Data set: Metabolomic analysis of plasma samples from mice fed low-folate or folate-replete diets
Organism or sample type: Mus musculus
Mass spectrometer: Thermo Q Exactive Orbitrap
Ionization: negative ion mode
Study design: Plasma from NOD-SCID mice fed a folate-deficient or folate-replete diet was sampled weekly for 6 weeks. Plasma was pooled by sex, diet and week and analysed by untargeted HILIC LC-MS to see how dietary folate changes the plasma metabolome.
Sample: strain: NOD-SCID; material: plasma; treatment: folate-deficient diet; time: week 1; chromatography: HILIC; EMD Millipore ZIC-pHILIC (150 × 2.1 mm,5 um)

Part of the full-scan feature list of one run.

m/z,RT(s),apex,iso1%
217.022,531,2.5e5,-
173.829,531,2.0e5,-
78.919,531,1.5e5,-
82.954,531,1.1e5,-
253.218,531,1.1e5,-
305.104,531,1.0e5,-
215.013,531,9.9e4,-
409.988,531,8.7e4,-
164.836,531,8.2e4,-
321.083,531,7.9e4,-
157.087,531,7.6e4,-
72.009,531,6.9e4,-
78.958,531,5.9e4,-
468.154,531,4.7e4,-
306.101,532,4.0e5,-
138.860,532,3.1e5,-
322.083,532,1.9e5,-
347.076,532,1.6e5,-
103.040,532,1.5e5,-
154.058,532,1.4e5,-
74.025,532,1.3e5,-
350.032,532,1.3e5,-
143.072,532,1.1e5,-
378.074,532,9.2e4,-
197.808,533,4.8e5,-
195.811,533,3.3e5,-
887.919,533,1.1e5,-
156.067,533,9.5e4,-
253.915,533,7.8e4,-
352.029,533,7.0e4,-
187.098,533,6.4e4,-
80.965,535,3.6e5,-
379.070,535,3.4e5,-
199.805,535,2.4e5,-
212.021,535,1.5e5,-
201.802,535,8.4e4,-
221.033,535,6.1e4,-
152.996,536,2.1e5,-
162.077,536,1.2e5,-
154.056,536,1.1e5,-
154.069,536,9.8e4,-
806.926,536,7.7e4,-
174.099,536,4.7e4,-
175.062,536,4.6e4,-
111.020,536,4.5e4,-
154.012,536,4.4e4,-
180.813,536,3.8e4,-
316.117,537,2.0e5,-
554.213,537,1.3e5,-
110.072,537,1.3e5,-
888.119,537,1.3e5,-
680.248,537,1.1e5,-
397.081,537,7.3e4,-
284.268,537,7.2e4,-
166.994,537,6.0e4,-
298.115,538,3.9e5,-
226.049,538,3.0e5,-
334.126,538,2.8e5,-
411.166,538,2.2e5,-
436.160,538,2.0e5,-
155.060,538,1.8e5,-
370.114,538,1.5e5,-
137.036,538,1.4e5,-
78.959,538,1.2e5,-
83.014,538,1.2e5,-
190.018,538,1.2e5,-
420.177,538,7.9e4,-
302.102,538,7.0e4,-
367.075,538,6.0e4,-
117.056,538,5.6e4,-
180.067,538,4.1e4,-
162.070,539,2.9e5,-
112.052,539,1.4e5,-
571.151,539,9.8e4,-
152.044,539,7.3e4,-
417.072,539,6.9e4,-
118.041,539,6.7e4,-
445.125,539,6.7e4,-
166.039,539,6.7e4,-
274.105,539,5.5e4,-
192.989,539,5.3e4,-
316.126,539,5.0e4,-
439.149,540,3.6e5,23
283.114,540,3.1e5,-
177.041,540,2.4e5,-
399.096,540,1.5e5,-
167.058,540,1.2e5,-
299.025,540,1.0e5,-
136.052,540,9.4e4,-
327.234,540,5.1e4,-
144.112,540,5.1e4,-
352.094,542,3.6e5,-
188.021,542,3.0e5,-
116.072,542,2.4e5,-
223.029,542,1.2e5,-
212.066,542,1.1e5,-
161.010,542,9.8e4,-
103.999,542,8.6e4,-
211.084,542,7.8e4,-
191.068,542,7.3e4,-
118.080,542,6.8e4,-
461.078,542,6.1e4,-
214.019,542,4.6e4,-
145.999,542,4.4e4,-
85.010,542,3.9e4,-
92.048,543,3.6e5,-
217.039,543,2.4e5,-
343.138,543,1.2e5,-
341.151,543,1.1e5,-
563.166,543,7.4e4,-
163.070,543,7.1e4,-
245.043,543,7.1e4,-
377.003,543,4.6e4,-
135.971,543,3.7e4,-
224.066,544,8.8e4,-
633.179,544,8.4e4,-
520.158,544,6.5e4,-
367.070,544,5.8e4,-
268.104,544,4.5e4,-
310.115,545,3.8e5,-
176.045,545,2.2e5,-
125.018,545,1.7e5,-
138.020,545,1.0e5,-
390.145,545,8.0e4,-
134.048,545,7.4e4,-
212.055,545,7.1e4,-
216.031,545,6.3e4,-
116.973,545,4.7e4,-
248.065,545,4.3e4,-
175.829,545,3.5e4,-
463.094,546,1.7e5,-
159.067,546,7.5e4,-
276.997,546,7.3e4,-
424.069,546,7.0e4,-
100.041,546,6.1e4,-
96.985,546,5.4e4,-
219.809,546,4.5e4,-
220.812,546,4.4e4,-
220.808,547,1.2e5,-
116.935,547,1.1e5,-
257.820,547,9.3e4,-
148.992,547,8.9e4,-
264.161,547,8.2e4,-
986.690,547,8.2e4,-
341.895,547,7.3e4,-
222.805,547,6.5e4,-
259.816,547,5.9e4,-
110.025,547,5.6e4,-
174.829,548,4.0e5,-
215.019,548,2.0e5,-
83.014,548,2.0e5,-
149.046,548,1.9e5,-
239.023,548,1.5e5,-
217.022,548,1.4e5,-
214.073,548,1.2e5,-
169.834,548,1.0e5,-
215.120,548,9.7e4,-
427.073,548,7.8e4,-
185.056,548,7.4e4,-
633.135,548,7.3e4,-
858.528,548,6.5e4,-
123.057,548,6.2e4,-
214.811,548,5.8e4,-
183.103,548,5.2e4,-
154.088,548,5.1e4,-
231.088,548,4.9e4,-
128.973,548,4.7e4,-
261.060,548,4.7e4,-
228.082,548,4.0e4,-
349.163,548,4.0e4,-
554.160,550,3.3e5,-
205.053,550,1.7e5,-
255.823,550,1.5e5,-
465.305,550,1.2e5,-
72.993,550,1.1e5,-
218.811,550,1.1e5,-
214.953,550,1.1e5,-
215.050,550,1.0e5,-
339.898,550,7.7e4,-
794.230,550,7.1e4,-
149.010,550,6.3e4,-
91.778,550,6.2e4,-
257.034,550,5.5e4,-
127.021,550,5.3e4,-
964.656,550,5.2e4,-
155.071,550,4.4e4,-
125.025,551,2.1e5,-
96.978,551,1.8e5,-
314.100,551,1.8e5,-
139.985,551,1.8e5,-
141.017,551,1.7e5,-
153.017,551,1.7e5,-
176.826,551,1.7e5,-
118.981,551,1.3e5,-
97.030,551,1.1e5,-
401.077,551,9.5e4,-
245.115,551,6.7e4,-
936.622,551,6.3e4,-
859.538,551,5.8e4,-
247.064,551,3.9e4,-
